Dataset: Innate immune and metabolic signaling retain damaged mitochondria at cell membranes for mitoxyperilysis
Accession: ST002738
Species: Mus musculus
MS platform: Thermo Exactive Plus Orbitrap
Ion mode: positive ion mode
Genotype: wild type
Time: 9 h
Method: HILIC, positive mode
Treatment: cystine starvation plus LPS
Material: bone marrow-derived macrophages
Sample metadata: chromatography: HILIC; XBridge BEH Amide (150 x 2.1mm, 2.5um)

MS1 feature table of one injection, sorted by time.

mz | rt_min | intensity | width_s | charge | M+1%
355.092 | 14.55 | 1.4e6 | 9 | - | -
144.065 | 14.55 | 1.3e6 | 14 | - | -
222.097 | 14.55 | 1.3e6 | 12 | - | -
133.099 | 14.55 | 1.2e6 | 14 | - | -
126.055 | 14.55 | 9.4e5 | 16 | - | -
750.920 | 14.55 | 9.1e5 | 9 | 2 | 53
168.065 | 14.55 | 8.8e5 | 16 | - | -
357.088 | 14.55 | 8.1e5 | 9 | - | -
118.086 | 14.55 | 7.8e5 | 42 | - | -
678.900 | 14.55 | 7.6e5 | 9 | 2 | 105
302.206 | 14.55 | 5.5e5 | 12 | - | -
353.091 | 14.55 | 5.3e5 | 9 | - | -
289.068 | 14.55 | 5.3e5 | 16 | - | -
520.508 | 14.55 | 5.0e5 | 9 | - | -
266.108 | 14.55 | 4.7e5 | 12 | - | -
262.027 | 14.55 | 4.5e5 | 9 | - | -
700.569 | 14.55 | 3.7e5 | 9 | - | -
221.000 | 14.55 | 3.3e5 | 16 | - | -
853.433 | 14.55 | 3.3e5 | 7 | 2 | 69
270.074 | 14.55 | 2.8e5 | 16 | - | -
359.084 | 14.55 | 2.7e5 | 12 | - | -
240.008 | 14.55 | 2.7e5 | 14 | - | -
80.049 | 14.55 | 2.6e5 | 12 | - | -
97.065 | 14.55 | 2.3e5 | 12 | - | -
84.044 | 14.55 | 2.2e5 | 16 | - | -
220.002 | 14.55 | 2.1e5 | 12 | - | -
85.028 | 14.59 | 9.4e5 | 9 | - | -
269.017 | 14.59 | 8.6e5 | 14 | - | -
801.973 | 14.59 | 8.1e5 | 16 | 2 | 97
227.990 | 14.59 | 7.1e5 | 14 | - | -
281.098 | 14.59 | 6.5e5 | 9 | - | -
132.141 | 14.59 | 5.3e5 | 16 | - | -
842.942 | 14.59 | 3.2e5 | 16 | - | -
828.933 | 14.59 | 3.1e5 | 12 | 2 | 121
242.008 | 14.59 | 2.4e5 | 14 | - | -
778.902 | 14.59 | 2.3e5 | 9 | - | -
235.074 | 14.59 | 2.3e5 | 12 | - | -
259.147 | 14.63 | 1.8e6 | 9 | - | -
84.911 | 14.63 | 8.0e5 | 9 | - | -
113.047 | 14.63 | 2.6e5 | 16 | - | -
146.165 | 14.63 | 2.3e5 | 16 | - | -
735.991 | 14.71 | 1.4e6 | 17 | - | -
305.975 | 14.71 | 3.2e5 | 14 | - | -
466.982 | 14.71 | 2.9e5 | 14 | - | -
334.692 | 14.75 | 3.0e6 | 10 | - | -
379.908 | 14.75 | 2.6e6 | 12 | - | -
188.825 | 14.75 | 2.6e6 | 12 | - | -
381.905 | 14.75 | 2.5e6 | 12 | - | -
264.755 | 14.75 | 2.4e6 | 10 | - | -
754.922 | 14.75 | 2.1e6 | 12 | - | -
756.919 | 14.75 | 1.8e6 | 12 | - | -
775.852 | 14.75 | 1.7e6 | 12 | - | -
752.925 | 14.75 | 1.7e6 | 12 | - | -
777.849 | 14.75 | 1.6e6 | 7 | - | -
377.911 | 14.75 | 1.4e6 | 12 | - | -
410.622 | 14.75 | 1.4e6 | 7 | - | -
773.854 | 14.75 | 1.3e6 | 10 | - | -
340.684 | 14.75 | 1.1e6 | 7 | - | -
400.837 | 14.75 | 1.1e6 | 10 | - | -
798.778 | 14.75 | 1.1e6 | 7 | - | -
412.619 | 14.75 | 1.1e6 | 7 | - | -
388.629 | 14.75 | 1.0e6 | 12 | - | -
758.916 | 14.75 | 1.0e6 | 12 | - | -
486.552 | 14.75 | 1.0e6 | 7 | - | -
383.902 | 14.75 | 1.0e6 | 12 | - | -
402.834 | 14.75 | 9.9e5 | 12 | - | -
779.846 | 14.75 | 8.9e5 | 10 | - | -
794.784 | 14.75 | 8.5e5 | 7 | - | -
314.697 | 14.75 | 8.4e5 | 12 | 1 | 14
464.560 | 14.75 | 7.8e5 | 12 | - | -
390.627 | 14.75 | 7.8e5 | 12 | - | -
462.562 | 14.75 | 7.3e5 | 12 | - | -
312.700 | 14.75 | 6.8e5 | 12 | 1 | 34
91.966 | 14.75 | 6.8e5 | 17 | - | -
386.632 | 14.75 | 6.5e5 | 12 | - | -
398.840 | 14.75 | 5.9e5 | 7 | - | -
411.982 | 14.75 | 5.6e5 | 14 | - | -
466.557 | 14.75 | 5.1e5 | 12 | - | -
760.914 | 14.75 | 4.5e5 | 12 | - | -
220.899 | 14.75 | 4.0e5 | 12 | - | -
218.902 | 14.75 | 4.0e5 | 12 | - | -
460.565 | 14.75 | 4.0e5 | 10 | - | -
190.823 | 14.75 | 3.9e5 | 10 | - | -
434.908 | 14.75 | 3.6e5 | 10 | - | -
392.625 | 14.75 | 3.6e5 | 12 | - | -
739.985 | 14.75 | 3.5e5 | 14 | - | -
432.911 | 14.75 | 3.1e5 | 12 | - | -
318.694 | 14.75 | 3.1e5 | 12 | - | -
536.495 | 14.75 | 3.0e5 | 12 | - | -
487.911 | 14.75 | 2.9e5 | 10 | - | -
468.555 | 14.75 | 2.8e5 | 10 | - | -
612.423 | 14.75 | 2.6e5 | 10 | - | -
614.421 | 14.75 | 2.6e5 | 10 | - | -
207.859 | 14.75 | 2.2e5 | 19 | - | -
93.963 | 14.75 | 2.1e5 | 14 | - | -
468.979 | 14.75 | 2.1e5 | 14 | - | -
79.990 | 14.79 | 1.0e6 | 19 | - | -
199.970 | 14.79 | 7.2e5 | 14 | - | -
413.979 | 14.79 | 5.0e5 | 19 | - | -
372.068 | 14.79 | 3.1e5 | 12 | - | -
